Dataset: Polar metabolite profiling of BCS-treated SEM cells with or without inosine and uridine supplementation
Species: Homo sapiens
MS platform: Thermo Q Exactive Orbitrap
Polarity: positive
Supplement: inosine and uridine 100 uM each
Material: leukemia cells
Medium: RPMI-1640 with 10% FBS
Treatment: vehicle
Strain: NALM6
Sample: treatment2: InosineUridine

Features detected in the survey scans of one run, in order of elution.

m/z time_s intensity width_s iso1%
338.314 7 9.9e4 8 -
549.232 7 8.8e4 12 -
312.326 8 2.2e5 12 -
404.121 8 1.1e5 14 -
75.074 8 7.4e4 6 -
538.195 9 3.2e5 19 -
680.432 9 8.3e4 32 -
311.179 10 5.9e5 15 -
319.078 10 1.4e5 19 -
420.116 10 1.2e5 14 -
248.222 10 7.8e4 11 -
287.090 10 7.6e4 9 -
73.716 10 7.2e4 67 -
100.076 10 6.9e4 11 -
244.206 12 8.0e4 7 -
627.361 13 8.6e4 11 -
283.078 14 8.4e5 25 -
223.217 14 1.2e5 17 -
395.995 14 9.2e4 93 -
123.040 14 9.2e4 94 -
139.112 14 8.6e4 90 -
234.091 14 6.9e4 8 -
195.186 15 1.4e5 23 -
751.408 15 1.1e5 37 -
286.097 16 3.1e5 26 -
271.115 16 1.5e5 23 -
752.404 16 1.3e5 35 -
252.101 16 1.3e5 14 -
153.139 16 6.6e4 11 -
167.154 18 2.0e5 17 -
261.121 18 8.2e4 87 -
167.034 18 7.8e4 14 -
297.242 18 6.2e4 8 -
475.414 19 9.4e4 13 -
114.055 19 8.0e4 98 -
185.092 19 7.2e4 71 -
299.073 20 1.3e5 32 -
367.132 20 7.7e4 31 -
237.232 20 7.1e4 8 -
188.176 20 5.2e4 19 -
267.083 21 4.4e5 36 -
156.077 21 6.3e4 12 -
330.336 22 2.7e5 37 -
326.253 22 5.2e4 14 -
154.123 22 5.0e4 18 -
184.112 23 1.0e5 17 -
90.091 23 6.7e4 31 -
391.960 23 5.3e4 10 -
156.081 25 2.2e5 24 -
359.371 25 1.4e5 53 -
147.055 25 1.1e5 47 -
246.242 26 4.2e5 23 -
145.076 26 2.7e5 17 -
331.339 26 7.7e4 23 -
272.185 26 7.3e4 90 -
173.201 26 7.1e4 19 -
218.211 27 2.8e5 24 -
155.081 27 5.4e4 6 -
177.127 27 5.0e4 8 -
358.367 28 4.9e5 72 -
384.310 28 6.4e4 6 -
214.144 28 5.6e4 18 -
247.246 29 6.2e4 13 -
163.050 29 6.0e4 20 -
651.471 29 5.9e4 32 -
403.232 29 5.8e4 13 -
113.071 29 5.7e4 12 -
72.162 31 9.3e4 100 -
322.910 31 5.6e4 16 -
141.066 32 5.7e4 12 -
263.081 33 2.1e5 38 -
71.085 33 5.9e4 12 -
413.021 34 7.8e4 87 -
343.187 34 5.9e4 14 -
156.077 34 5.6e4 10 -
213.168 34 5.1e4 29 -
71.939 35 9.5e5 12 -
648.506 35 6.2e4 48 -
620.490 37 1.5e5 85 -
182.118 37 6.9e4 16 -
294.227 37 5.5e4 20 -
126.055 37 5.4e4 12 -
619.525 38 7.2e4 83 -
212.172 38 6.3e4 25 -
392.312 38 6.0e4 30 -
152.047 39 1.0e5 97 -
127.050 39 5.5e4 28 -
354.248 40 5.8e4 13 -
437.373 41 6.0e4 8 -
85.076 43 2.7e5 17 -
103.087 43 1.2e5 16 -
81.070 43 6.2e4 36 -
100.076 43 5.6e4 28 -
393.290 43 5.6e4 28 -
211.096 44 6.9e4 17 -
648.404 44 6.1e4 84 -
285.290 44 5.5e4 13 -
763.597 45 5.5e4 30 -
647.502 46 1.1e5 17 -
162.091 46 5.3e4 18 -
141.066 46 5.0e4 16 -
172.116 47 5.9e4 17 -
648.518 49 7.5e4 97 -
173.201 49 6.5e4 65 -
156.029 50 6.1e4 20 -
784.583 50 5.8e4 17 -
139.075 50 5.7e4 75 -
163.050 51 6.2e4 26 -
550.510 52 7.7e4 56 -
295.153 52 7.3e4 79 -
680.434 52 6.6e4 22 -
398.178 52 5.8e4 30 -
170.081 52 5.5e4 55 -
271.226 55 8.5e4 87 -
117.102 55 6.4e4 67 -
464.373 55 5.7e4 10 -
386.326 55 5.1e4 7 -
98.071 56 1.3e5 14 -
130.086 56 7.0e4 78 -
172.097 56 6.2e4 73 -
814.686 56 5.8e4 10 -
416.264 56 5.4e4 19 -
188.176 56 5.3e4 18 -
252.158 56 5.3e4 23 -
437.373 57 6.5e4 8 -
125.096 57 6.0e4 23 -
172.170 57 5.5e4 65 -
298.127 57 5.4e4 28 -
123.117 57 5.1e4 6 -
182.118 58 5.3e4 47 -
306.300 58 5.1e4 13 -
85.076 61 6.0e5 10 -
424.363 61 8.8e4 94 -
154.086 61 5.6e4 43 -
367.269 61 5.4e4 13 -
121.101 61 5.0e4 7 -
71.939 62 8.9e5 11 -
260.185 62 8.2e4 65 -
384.310 62 7.3e4 68 -
277.179 62 5.7e4 23 -
99.055 62 5.6e4 31 -
169.133 62 5.4e4 8 -
253.216 62 5.3e4 35 -
434.311 63 7.8e4 75 -
151.112 63 5.6e4 36 -
366.321 63 5.2e4 10 -
752.513 64 9.9e4 87 -
142.086 64 9.2e4 67 -
269.211 64 9.1e4 91 -
343.295 64 7.1e4 88 -
211.079 64 5.4e4 10 -
169.122 64 5.3e4 10 -
171.102 64 5.1e4 19 -
844.434 65 9.0e4 93 -
141.091 65 7.1e4 80 -
343.154 65 5.8e4 33 -
191.164 65 5.6e4 23 -
520.333 65 5.1e4 10 -
158.118 67 9.1e4 93 -
376.318 67 6.8e4 51 -
326.305 67 6.1e4 59 -
278.247 68 2.7e5 56 26
156.102 68 1.1e5 102 -
254.121 68 6.8e4 12 -
179.107 68 6.1e4 30 -
240.143 68 5.7e4 34 -
167.082 68 5.1e4 28 -
432.280 69 8.5e4 67 -
193.144 69 8.1e4 60 -
239.128 70 7.7e4 94 -
193.122 70 6.6e4 57 -
388.253 71 1.1e5 85 -
81.045 71 9.1e4 93 -
198.113 71 6.5e4 32 -
439.381 71 5.5e4 42 -
81.070 71 5.4e4 13 -
328.175 71 5.3e4 12 -
274.165 71 5.2e4 11 -
270.115 71 5.1e4 19 -
123.092 73 1.4e5 90 -
393.290 73 6.4e4 31 -
845.437 73 6.3e4 18 -
651.471 74 6.8e4 14 -
267.195 75 8.8e4 92 -
186.113 75 6.6e4 19 -
484.254 76 8.7e4 92 -
167.107 76 7.9e4 62 -
368.263 76 7.7e4 87 -
195.138 76 7.2e4 91 -
164.067 76 6.9e4 28 -
114.066 76 6.6e4 13 -
326.253 76 6.6e4 71 -
329.153 76 5.7e4 8 -
709.515 76 5.6e4 16 -
127.050 76 5.6e4 28 -
290.240 77 9.3e4 92 -
133.079 77 7.2e4 84 -
273.253 77 6.8e4 23 -
354.248 77 5.9e4 48 -
200.128 79 7.9e4 93 -
